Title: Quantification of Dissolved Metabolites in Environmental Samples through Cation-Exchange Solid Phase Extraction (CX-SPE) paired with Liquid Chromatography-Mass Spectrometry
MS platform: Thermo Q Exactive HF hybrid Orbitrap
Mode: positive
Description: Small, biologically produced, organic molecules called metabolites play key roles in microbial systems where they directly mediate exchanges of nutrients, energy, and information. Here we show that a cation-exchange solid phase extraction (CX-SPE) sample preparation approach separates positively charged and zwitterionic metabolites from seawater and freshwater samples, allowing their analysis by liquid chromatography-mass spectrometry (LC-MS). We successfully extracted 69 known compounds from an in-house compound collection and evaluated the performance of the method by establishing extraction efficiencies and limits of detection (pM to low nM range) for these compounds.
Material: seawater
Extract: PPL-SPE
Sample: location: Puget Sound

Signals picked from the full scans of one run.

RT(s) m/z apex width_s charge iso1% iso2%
548 255.021 2.5e4 7 - - -
548 123.044 2.3e4 10 - - -
548 388.197 2.2e4 22 - - -
548 135.044 2.1e4 11 - - -
548 184.060 2.0e4 11 - - -
548 77.039 1.9e4 4 - - -
549 162.076 8.0e4 25 - - -
550 279.159 2.4e4 13 - - -
550 165.055 2.3e4 6 - - -
551 105.045 9.3e4 9 - - -
551 272.144 8.5e4 62 - - -
551 136.076 4.5e4 12 - - -
551 179.093 3.5e4 25 - - -
552 155.082 9.6e4 14 - - -
552 182.081 8.8e4 13 - - -
552 224.128 7.7e4 17 - - -
552 141.077 4.0e4 14 - - -
552 170.092 3.2e4 13 - - -
552 127.098 3.0e4 11 - - -
552 135.081 2.8e4 6 - - -
552 102.055 2.8e4 93 - - -
552 158.092 2.8e4 13 - - -
552 183.124 2.5e4 7 - - -
552 381.109 2.4e4 14 - - -
552 330.155 2.4e4 34 - - -
552 156.991 2.3e4 10 - - -
552 148.112 2.1e4 11 - - -
552 385.197 2.1e4 7 - - -
552 256.133 2.0e4 9 - - -
553 323.057 6.1e4 124 - - -
554 316.139 2.2e4 17 - - -
555 281.113 3.6e4 48 - - -
555 358.149 2.7e4 22 - - -
555 133.063 2.6e4 12 - - -
555 131.126 2.0e4 10 - - -
556 196.097 6.6e4 12 - - -
556 428.155 2.7e4 4 - - -
556 399.347 2.4e4 14 - - -
556 396.166 2.4e4 14 - - -
556 412.390 2.3e4 4 - - -
556 438.177 2.2e4 5 - - -
557 166.053 4.1e4 23 - - -
557 84.045 2.2e4 11 - - -
557 342.155 2.2e4 11 - - -
558 210.113 3.1e4 49 - - -
558 386.181 2.4e4 63 - - -
558 401.248 2.4e4 31 - - -
558 154.087 2.0e4 7 - - -
559 116.071 6.9e4 21 - - -
559 152.045 6.6e4 8 - - -
559 145.076 2.9e4 47 - - -
559 295.129 2.9e4 8 - - -
559 90.055 2.4e4 10 - - -
559 284.149 2.1e4 12 - - -
560 168.069 1.3e5 62 - - -
560 722.977 2.8e4 14 - - -
560 239.149 2.4e4 32 - - -
560 141.113 2.3e4 9 - - -
560 398.180 1.9e4 6 - - -
561 211.295 5.1e4 39 - - -
561 212.900 4.4e4 39 - - -
561 96.922 4.1e4 60 - - -
561 299.160 3.0e4 13 - - -
561 124.040 2.8e4 8 - - -
561 238.108 2.0e4 12 - - -
561 168.065 1.9e4 13 - - -
561 414.176 3.1e4 8 - - -
561 358.149 2.9e4 20 - - -
561 384.165 2.8e4 9 - - -
562 170.129 3.3e4 18 - - -
562 153.102 3.0e4 24 - - -
562 330.155 2.9e4 11 - - -
562 204.124 2.8e4 18 - - -
562 216.124 2.5e4 8 - - -
562 177.114 2.5e4 13 - - -
562 113.082 2.4e4 9 - - -
563 448.194 3.2e4 9 - - -
563 130.061 3.0e4 30 - - -
563 180.160 2.5e4 7 - - -
563 360.165 2.4e4 19 - - -
564 82.945 1.4e5 72 - - -
564 102.055 3.0e4 84 - - -
564 370.186 2.6e4 7 - - -
564 394.012 2.3e4 9 - - -
564 90.055 2.2e4 12 - - -
564 198.862 2.1e4 16 - - -
565 119.090 2.4e4 8 - - -
566 152.057 4.3e4 15 - - -
566 284.099 3.7e4 10 - - -
566 353.134 3.7e4 34 - - -
567 238.093 4.7e4 9 - - -
567 371.092 3.3e4 123 - - -
567 61.068 2.7e4 44 - - -
567 344.134 2.6e4 16 - - -
567 100.040 2.3e4 7 - - -
568 712.032 4.5e4 39 - - -
568 416.216 3.3e4 13 - - -
568 229.120 3.1e4 33 - - -
568 123.081 3.0e4 18 - - -
568 337.126 2.3e4 17 - - -
568 266.102 1.9e4 10 - - -
569 212.324 2.6e4 65 - - -
569 311.123 2.4e4 31 - - -
569 96.081 2.2e4 7 - - -
570 105.045 1.0e5 56 - - -
570 224.100 2.6e4 47 - - -
570 194.997 2.4e4 6 - - -
571 174.087 2.3e4 11 - - -
571 256.821 2.2e4 4 - - -
572 720.980 2.8e4 13 - - -
572 181.086 2.7e4 8 - - -
572 372.165 2.2e4 16 - - -
572 722.978 2.2e4 17 - - -
573 93.022 2.0e5 15 - - -
573 722.017 1.7e5 36 - - -
573 96.056 7.1e4 9 - - -
573 112.062 7.0e4 12 - - -
573 215.103 5.2e4 77 - - -
573 733.996 3.8e4 34 - - -
573 113.060 3.1e4 27 - - -
573 152.071 3.0e4 37 - - -
573 120.056 3.0e4 24 - - -
573 97.065 2.8e4 15 - - -
573 199.097 2.6e4 15 - - -
573 91.042 2.5e4 54 - - -
573 412.160 2.4e4 11 - - -
573 399.346 2.3e4 6 - - -
574 212.258 3.6e4 29 - - -
574 229.199 1.9e4 6 - - -
574 234.134 2.8e4 18 - - -
574 142.123 2.7e4 54 - - -
574 178.058 2.6e4 13 - - -
574 505.221 2.1e4 12 - - -
575 271.152 1.6e5 64 - - -
575 712.568 4.9e4 19 - - -
575 97.040 4.6e4 15 - - -
575 216.095 4.5e4 37 - - -
575 125.096 2.7e4 14 - - -
575 159.030 2.0e4 14 - - -
576 724.013 8.7e4 32 - - -
576 449.012 5.1e4 27 - - -
576 400.003 3.8e4 31 - - -
576 126.077 3.3e4 16 - - -
576 194.070 3.1e4 25 - - -
576 469.704 2.9e4 25 - - -
576 189.113 2.5e4 8 - - -
577 447.691 6.8e4 34 - - -
577 136.022 6.2e4 77 - - -
577 715.544 4.1e4 27 - - -
577 731.999 3.5e4 34 - - -
577 414.175 2.9e4 7 - - -
577 388.160 2.4e4 6 - - -
577 233.112 2.3e4 10 - - -
578 714.028 1.4e5 40 - - -
578 211.866 2.6e4 39 - - -
578 119.090 2.3e4 7 - - -
578 438.178 2.2e4 24 - - -
578 313.143 2.1e4 13 - - -
579 288.290 3.4e4 29 - - -
579 217.107 3.2e4 46 - - -
579 133.063 3.2e4 15 - - -
579 275.277 1.9e4 8 - - -
580 106.087 1.2e5 29 - - -
580 207.018 8.6e4 185 - - -
580 508.007 3.3e4 20 - - -
580 407.050 3.1e4 33 - - -
580 557.533 3.1e4 14 - - -
580 346.038 2.9e4 16 - - -
580 665.019 2.6e4 19 - - -
580 166.053 2.4e4 11 - - -
580 109.101 2.1e4 6 - - -
581 84.081 2.9e4 11 - - -
581 229.072 2.2e4 26 - - -
582 500.018 2.1e4 12 - - -
582 180.981 2.0e4 10 - - -
582 659.063 2.0e4 14 - - -
583 723.051 1.0e5 28 - - -
583 230.047 8.3e4 22 - - -
583 181.999 7.9e4 35 - - -
583 290.002 6.0e4 32 - - -
583 555.536 5.6e4 23 - - -
583 316.069 5.2e4 25 - - -
583 156.984 3.6e4 31 - - -
583 194.010 2.9e4 23 - - -
583 180.102 2.7e4 41 - - -
584 93.022 2.1e5 5 - - -
584 343.006 2.0e5 40 - - -
584 345.003 1.7e5 37 - - -
584 341.009 1.2e5 36 - - -
584 88.064 8.5e4 28 - - -
584 166.086 7.8e4 12 - - -
584 504.012 7.4e4 20 - - -
584 366.549 6.9e4 11 - - -
584 502.015 6.7e4 19 - - -
584 139.988 6.5e4 196 - - -
584 392.051 6.4e4 18 - - -
584 472.556 4.3e4 21 - - -
584 234.041 4.3e4 19 - - -
584 555.557 3.4e4 20 - - -
584 548.066 3.2e4 21 - - -
584 90.061 2.9e4 29 - - -
584 341.526 2.9e4 9 - - -
584 394.012 2.6e4 21 - - -
584 143.064 2.6e4 7 - - -
585 337.051 1.0e5 20 - - -
585 64.016 9.0e4 312 - - -
585 365.550 8.1e4 14 - - -
585 717.540 3.5e4 10 - - -
585 105.070 2.4e4 23 - - -
586 445.054 1.8e5 18 - - -
586 604.065 5.8e4 11 - - -
586 443.057 5.5e4 21 - - -
586 471.557 4.6e4 9 - - -
586 553.538 3.7e4 12 - - -
586 521.216 3.6e4 52 - - -
586 113.060 2.6e4 67 - - -
586 227.175 2.5e4 44 - - -
586 550.562 2.2e4 6 - - -
586 111.081 2.1e4 7 - - -
586 447.533 2.0e4 6 - - -
586 737.990 1.9e4 10 - - -
587 656.069 1.3e5 19 - - -
587 418.553 1.1e5 19 - - -
587 341.045 1.0e5 19 - - -
587 232.044 9.9e4 22 - - -
587 313.983 9.7e4 29 - - -
587 347.000 7.5e4 27 - - -
587 420.550 7.2e4 18 - - -
587 449.048 7.0e4 18 - - -
587 549.064 6.5e4 19 - - -
587 310.550 6.4e4 9 - - -
587 396.009 6.0e4 29 - - -
587 506.009 5.7e4 24 - - -
587 398.006 5.4e4 33 - - -
587 871.077 5.4e4 17 - - -
587 554.537 4.8e4 22 - - -
587 105.091 4.4e4 33 - - -
587 502.051 3.6e4 15 - - -
587 291.999 3.4e4 27 - - -
587 288.005 3.3e4 37 - - -
587 227.169 3.2e4 27 - - -
587 448.193 2.8e4 26 3 58 -
587 328.139 2.3e4 7 - - -
587 158.081 2.2e4 11 - - -
587 198.010 2.2e4 23 - - -
587 220.154 1.9e4 6 - - -
588 344.041 2.0e5 23 - - -
588 339.048 1.7e5 22 - - -
588 609.057 1.3e5 19 1 21 40
588 419.552 1.1e5 17 - - -
588 452.045 1.1e5 19 - - -
588 397.045 1.0e5 24 - - -
588 190.144 5.5e4 13 - - -
588 654.073 4.4e4 27 - - -
588 714.566 4.2e4 17 - - -
588 473.554 3.7e4 18 - - -
588 453.006 3.5e4 29 - - -
588 312.987 2.9e4 22 - - -
588 348.997 2.5e4 18 - - -
588 399.042 2.5e4 17 - - -
588 386.144 2.3e4 32 - - -
588 710.570 2.1e4 6 - - -
588 372.129 2.1e4 8 - - -
588 417.555 8.5e4 17 - - -
588 873.074 7.0e4 12 - - -
588 106.053 6.0e4 28 - - -
588 713.566 5.7e4 10 - - -
588 313.546 4.9e4 21 - - -
588 556.534 4.6e4 26 - - -
588 124.040 3.3e4 27 - - -
588 196.067 3.2e4 27 - - -
588 422.547 2.1e4 9 - - -
589 664.058 9.2e4 21 - - -
589 311.548 8.4e4 18 - - -
589 71.038 7.8e4 23 - - -
589 183.996 7.3e4 35 - - -
589 708.073 7.2e4 14 - - -
589 872.075 7.0e4 18 - - -
589 552.560 5.4e4 11 - - -
589 451.009 5.4e4 18 - - -
589 714.545 4.9e4 9 - - -
589 183.035 3.7e4 19 - - -
589 133.063 3.3e4 11 - - -
589 194.997 3.1e4 54 - - -
589 73.035 3.1e4 19 - - -
589 291.038 2.4e4 7 - - -
589 217.089 2.2e4 17 - - -
589 77.039 2.1e4 14 - - -
589 138.055 2.0e4 30 - - -
590 662.061 2.0e5 20 - - -
590 447.051 1.3e5 22 - - -
590 289.041 1.2e5 21 - - -
590 505.048 1.1e5 19 - - -
590 603.066 1.0e5 22 - - -
590 720.055 9.1e4 24 - - -
590 874.073 8.6e4 10 1 89 -
590 312.547 8.2e4 19 - - -
590 364.552 6.6e4 21 - - -
590 394.047 5.7e4 11 - - -
590 716.541 4.9e4 9 - - -
590 367.547 4.8e4 8 - - -
590 558.051 4.5e4 9 - - -
590 711.569 4.3e4 12 - - -
590 551.560 4.2e4 11 - - -
590 498.058 4.1e4 13 - - -
590 554.557 4.1e4 22 - - -
590 666.055 4.0e4 20 - - -
590 416.556 3.9e4 21 - - -
590 735.993 3.4e4 27 - - -
590 507.045 3.2e4 7 - - -
590 429.197 3.0e4 31 - - -
590 141.983 2.9e4 185 - - -
590 185.993 2.7e4 24 - - -
590 219.047 2.1e4 76 - - -
591 421.549 5.5e4 18 - - -
591 343.041 2.9e4 17 - - -
591 246.243 2.6e4 41 - - -
591 312.144 2.3e4 19 - - -
591 148.112 2.3e4 25 - - -
591 302.305 2.1e4 23 - - -
592 539.227 8.0e4 74 1 29 -
592 391.961 3.6e4 23 - - -
592 400.160 2.4e4 6 - - -
592 432.238 2.4e4 40 - - -
592 356.134 2.1e4 7 - - -
592 401.248 2.0e4 7 - - -
592 224.100 2.0e4 40 - - -
593 212.900 4.4e4 21 - - -
593 226.108 2.5e4 31 - - -
593 214.983 2.5e4 16 - - -
593 161.096 2.2e4 5 - - -
593 104.107 2.2e4 14 - - -
593 182.033 2.2e4 8 - - -
593 384.165 1.9e4 9 - - -
594 123.081 3.9e4 19 - - -
594 195.088 2.8e4 29 - - -
594 98.985 2.5e4 11 - - -
594 96.922 2.5e4 11 - - -
594 97.065 2.2e4 37 - - -
595 294.032 1.1e5 10 - - -
595 296.045 9.8e4 30 - - -
595 349.994 8.7e4 10 - - -
595 351.991 6.2e4 10 - - -
595 407.953 5.0e4 7 - - -
595 409.950 4.4e4 8 - - -
595 467.909 2.6e4 5 - - -
595 203.053 2.6e4 5 - - -
595 424.185 2.3e4 19 - - -
595 128.071 2.2e4 19 - - -
595 154.094 2.1e4 10 - - -
595 233.112 2.0e4 11 - - -
595 308.010 1.8e4 8 - - -
596 503.124 6.8e4 30 - - -
596 339.621 4.8e4 40 - - -
596 368.600 2.0e4 5 - - -
596 299.160 1.9e4 26 - - -
596 224.092 1.8e4 29 - - -
598 505.120 3.2e4 14 - - -
598 175.108 2.0e4 49 - - -
599 423.183 1.3e5 38 - - -
599 158.154 6.1e4 65 - - -
599 464.993 3.3e4 45 - - -
599 678.996 2.8e4 79 - - -
599 274.187 2.1e4 13 - - -
599 354.051 1.9e4 5 - - -
600 162.112 5.2e4 13 - - -
600 273.145 3.5e4 16 - - -
600 384.221 3.0e4 23 - - -
600 277.199 2.6e4 45 - - -
600 202.108 2.4e4 8 - - -
600 227.053 2.4e4 18 - - -
600 197.104 2.2e4 10 - - -
600 352.047 2.2e4 7 - - -
600 429.198 2.1e4 10 - - -
600 407.050 1.9e4 10 - - -
601 120.066 8.2e4 22 - - -
602 721.507 3.8e4 166 - - -
602 354.336 2.9e4 11 - - -
602 230.248 2.8e4 37 - - -
602 194.104 2.4e4 9 - - -
602 245.150 2.1e4 14 - - -
602 212.900 1.8e4 10 - - -
602 86.097 1.8e4 7 - - -
603 302.244 3.2e4 293 - - -
603 139.098 2.9e4 17 - - -
603 121.029 2.0e4 19 - - -
603 91.095 1.9e4 20 - - -
604 146.118 5.4e4 50 - - -
604 107.049 2.9e4 57 - - -
604 381.109 1.8e4 7 - - -
605 160.133 1.7e5 13 - - -
605 126.078 3.0e4 59 - - -
605 180.982 2.0e4 34 - - -
605 135.067 1.8e4 9 - - -
606 272.970 9.6e4 289 - - -
606 252.049 4.6e4 63 - - -
606 447.160 3.6e4 37 - - -
606 129.041 3.0e4 11 - - -
606 722.509 2.6e4 15 - - -
606 131.126 2.5e4 101 - - -
